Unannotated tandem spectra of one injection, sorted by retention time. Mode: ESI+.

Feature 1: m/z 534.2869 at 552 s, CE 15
- Intermediate [5 to 20%]: 184.076, 184.888, 222.083, 284.854, 313.117, 342.849, 393.988, 403.250
- Dominant [over 20%]: 123.118, 141.029, 187.052, 194.966, 253.259, 255.059, 263.047, 305.098, 321.112, 344.224, 366.393, 395.364, 401.334, 402.763, 403.171, 415.038, 416.169, 421.241, 435.162, 435.486, 495.091, 497.038, 498.362, 505.116, 515.347

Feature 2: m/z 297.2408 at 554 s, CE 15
- Intermediate [5 to 20%]: 117.957, 133.940, 143.996, 146.060, 159.097, 160.086, 163.039, 164.107, 173.105, 174.104, 174.866, 190.106, 196.088, 196.114, 237.288, 249.989, 276.694, 280.067, 283.023, 283.164
- Dominant [over 20%]: 117.102, 184.115, 211.828, 242.253, 297.236, 297.244

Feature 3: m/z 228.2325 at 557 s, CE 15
- Dominant [over 20%]: 145.078, 146.072, 147.065, 156.083, 157.092, 160.089, 181.129, 181.183, 184.090, 186.105, 189.114, 190.099, 226.044, 228.234

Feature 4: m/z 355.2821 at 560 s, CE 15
- Intermediate [5 to 20%]: 107.076, 167.085, 183.930, 184.083, 220.054, 222.910, 257.120, 257.156, 264.131, 279.941, 338.112, 340.750, 348.946
- Dominant [over 20%]: 355.280

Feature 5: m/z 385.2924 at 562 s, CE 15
- Minor [up to 5%]: 243.898, 323.816
- Dominant [over 20%]: 385.293

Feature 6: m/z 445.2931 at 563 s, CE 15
- Dominant [over 20%]: 119.085, 124.056, 139.113, 174.938, 182.057, 184.890, 190.122, 216.833, 224.099, 244.042, 277.088, 284.065, 284.987, 287.149, 305.954, 311.083, 311.125, 321.134, 333.235, 358.271, 362.167, 373.240, 383.221, 388.139, 400.253, 401.260, 402.483, 405.240, 410.183, 430.499

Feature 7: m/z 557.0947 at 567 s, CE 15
- Dominant [over 20%]: 117.027, 125.114, 144.929, 167.207, 184.890, 194.962, 216.831, 216.839, 216.923, 231.083, 242.888, 255.051, 268.853, 271.074, 283.265, 285.825, 313.141, 314.873, 338.840, 339.182, 352.944, 357.899, 360.960, 373.801, 378.805, 384.025, 401.153, 403.232, 404.842, 421.153, 426.151, 457.313, 471.294, 539.320, 551.288, 557.091

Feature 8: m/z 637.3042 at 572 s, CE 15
- Intermediate [5 to 20%]: 112.898, 147.117, 174.942, 185.884, 185.965, 222.865, 241.043, 297.276, 334.809, 337.024, 360.750, 365.921, 385.015, 411.253, 413.234, 418.927, 431.048, 437.258, 440.821, 513.285, 529.195, 535.675, 567.731, 577.227, 582.226, 618.410, 620.404
- Dominant [over 20%]: 144.928, 184.892, 255.227, 283.264, 349.934, 393.050, 535.200, 581.253, 637.295

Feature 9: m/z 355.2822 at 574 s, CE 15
- Minor [up to 5%]: 111.047, 125.884, 127.977, 135.092, 164.108, 164.932, 168.079, 173.077, 178.148, 180.085, 206.260, 209.832, 214.123, 220.785, 229.148, 231.195, 282.287, 287.165, 292.995, 296.295, 302.298, 324.107, 330.767, 336.802, 337.209, 338.728, 339.175, 340.354, 346.744, 348.703
- Dominant [over 20%]: 355.284

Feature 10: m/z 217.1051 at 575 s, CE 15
- Intermediate [5 to 20%]: 117.061
- Dominant [over 20%]: 108.076, 118.065, 128.053, 133.079, 134.071, 149.104, 188.108, 201.108, 217.108

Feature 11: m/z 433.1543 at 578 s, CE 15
- Intermediate [5 to 20%]: 132.985, 145.007, 151.123, 163.016, 182.890, 185.099, 247.031, 249.055, 250.282, 251.032, 251.050, 254.904, 267.102, 267.964, 314.200, 322.865, 373.164, 393.298, 393.340
- Dominant [over 20%]: 184.890, 433.152

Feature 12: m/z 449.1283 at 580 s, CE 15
- Dominant [over 20%]: 112.897, 133.102, 154.967, 158.967, 186.911, 186.917, 197.019, 200.864, 202.865, 226.918, 237.111, 260.869, 281.297, 282.848, 310.151, 317.990, 327.119, 333.660, 347.191, 376.172, 378.396, 385.171, 393.230, 411.171

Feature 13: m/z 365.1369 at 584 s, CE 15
- Intermediate [5 to 20%]: 159.117, 175.110, 251.138, 255.016, 305.097, 308.947, 324.364
- Dominant [over 20%]: 115.053, 184.893, 186.893, 215.135, 232.160, 298.055, 347.172, 365.140

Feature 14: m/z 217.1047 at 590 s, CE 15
- Dominant [over 20%]: 115.057, 119.088, 121.011, 132.067, 134.075, 136.087, 136.099, 143.078, 143.105, 144.014, 146.097, 147.078, 147.093, 150.084, 157.078, 161.111, 162.104, 163.098, 172.112, 174.128, 179.129, 195.111, 200.908, 203.147, 213.057, 215.028

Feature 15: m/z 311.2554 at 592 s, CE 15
- Intermediate [5 to 20%]: 148.927, 181.076, 182.125, 184.886, 210.099, 214.136, 226.914, 293.077
- Dominant [over 20%]: 107.083, 130.063, 206.074, 223.196, 226.133, 229.133, 238.110, 270.014, 270.279, 272.140, 283.134, 311.252

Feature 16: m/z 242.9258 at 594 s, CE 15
- Dominant [over 20%]: 109.076, 116.960, 124.088, 131.071, 144.082, 146.097, 147.083, 162.085, 184.884, 185.114, 186.104, 195.105, 202.132, 213.076, 213.099, 214.082, 228.103, 229.760, 231.203

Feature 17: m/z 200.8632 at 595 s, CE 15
- Dominant [over 20%]: 122.075, 124.112, 133.075, 147.094, 148.072, 161.082, 162.029, 174.030, 182.118, 191.886

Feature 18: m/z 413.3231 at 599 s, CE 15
- Minor [up to 5%]: 130.024, 135.081, 144.931, 148.052, 166.086, 169.100, 184.888, 185.911, 195.105, 197.089, 206.096, 214.188, 225.004, 233.224, 248.132, 267.052, 296.141, 296.345, 297.277, 297.297, 301.142, 305.908, 306.082, 312.918, 320.778, 325.858, 335.725, 336.330, 342.194, 360.041, 371.241, 373.253, 391.077, 394.928, 401.726
- Dominant [over 20%]: 413.323

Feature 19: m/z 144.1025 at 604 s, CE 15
- Intermediate [5 to 20%]: 106.066, 115.056, 118.066
- Dominant [over 20%]: 117.057, 144.104

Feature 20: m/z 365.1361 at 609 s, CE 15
- Dominant [over 20%]: 109.075, 115.029, 137.019, 161.022, 170.941, 174.079, 184.885, 200.847, 201.865, 224.116, 225.122, 251.076, 268.111, 301.211, 301.945, 308.277, 323.939, 326.280, 347.185, 365.131, 365.141

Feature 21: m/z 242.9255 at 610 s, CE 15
- Dominant [over 20%]: 105.070, 132.081, 133.083, 134.074, 146.093, 161.072, 170.073, 172.099, 172.112, 183.095, 188.122, 189.117, 199.119, 232.291, 242.929

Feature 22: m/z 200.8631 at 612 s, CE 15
- Dominant [over 20%]: 117.024, 117.059, 119.084, 122.071, 138.090, 144.082, 145.074, 159.094, 160.099, 161.095, 162.103, 171.104, 171.110, 172.114, 182.123

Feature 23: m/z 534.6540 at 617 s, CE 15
- Intermediate [5 to 20%]: 150.980, 232.133, 246.112, 250.907, 251.058, 261.191, 263.066, 265.963, 318.854, 324.977, 354.814, 378.730, 397.708, 421.899, 468.194, 477.318
- Dominant [over 20%]: 147.067, 166.090, 184.884, 200.865, 242.092, 246.101, 249.106, 281.049, 282.048, 312.202, 339.714, 341.028, 345.222, 362.797, 381.314, 401.267

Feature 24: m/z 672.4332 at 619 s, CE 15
- Minor [up to 5%]: 153.086, 329.976, 333.153, 338.837, 343.079, 402.193, 436.241, 442.437, 465.009, 477.329, 478.685, 482.736, 526.117, 527.063, 559.470, 569.598, 583.461, 615.028, 628.127, 628.918, 635.585
- Dominant [over 20%]: 672.432

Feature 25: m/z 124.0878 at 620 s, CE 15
- Dominant [over 20%]: 122.079, 124.085

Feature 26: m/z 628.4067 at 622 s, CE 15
- Minor [up to 5%]: 135.001, 144.099, 188.840, 264.265, 273.802, 274.873, 283.145, 289.292, 349.184, 376.032, 382.781, 383.074, 386.813, 403.658, 429.807, 431.041, 437.188, 452.845, 458.327, 458.383, 462.178, 474.292, 485.287, 494.349, 506.812, 522.293, 522.684, 534.331, 546.212, 559.431, 592.514, 612.224, 621.401, 621.533, 622.613
- Dominant [over 20%]: 628.408

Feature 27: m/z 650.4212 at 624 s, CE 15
- Dominant [over 20%]: 106.951, 128.957, 144.928, 158.963, 158.968, 174.937, 191.010, 236.894, 253.116, 253.252, 261.073, 274.993, 296.814, 301.171, 309.211, 320.870, 330.239, 344.815, 409.269, 422.805, 425.037, 470.763, 479.198, 481.114, 491.260, 505.753, 529.441, 539.745, 543.423, 561.353, 607.324, 607.916, 623.251, 636.268, 643.303, 650.413

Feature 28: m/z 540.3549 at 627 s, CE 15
- Minor [up to 5%]: 137.071, 187.939, 252.832, 270.967, 294.091, 336.711, 361.385, 411.507, 413.305, 498.356
- Intermediate [5 to 20%]: 147.139, 169.067, 198.999, 202.859, 219.950, 256.895, 268.845, 282.047, 324.740, 341.965, 346.794, 384.917, 415.746, 419.880, 420.858, 460.529, 462.504, 480.215, 516.040, 516.314, 525.205, 525.379, 530.457, 532.614
- Dominant [over 20%]: 200.864, 540.355

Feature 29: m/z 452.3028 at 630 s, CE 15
- Intermediate [5 to 20%]: 106.952, 108.080, 110.986, 112.899, 156.818, 156.975, 200.865, 202.016, 202.890, 223.757, 226.062, 269.162, 272.299, 273.280, 283.306, 293.078, 302.147, 318.181, 331.182, 345.228, 356.170, 386.054, 400.739, 401.014, 403.133, 403.254, 413.268, 414.262, 414.956, 415.996, 428.305, 436.952
- Dominant [over 20%]: 256.737, 409.895, 452.297, 452.307

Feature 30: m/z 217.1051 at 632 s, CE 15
- Intermediate [5 to 20%]: 147.079
- Dominant [over 20%]: 105.044, 132.080, 159.095, 170.065, 172.052, 173.110, 174.105, 176.106, 177.114, 193.173, 201.099, 204.106, 217.108

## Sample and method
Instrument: Waters SYNAPT G2-S
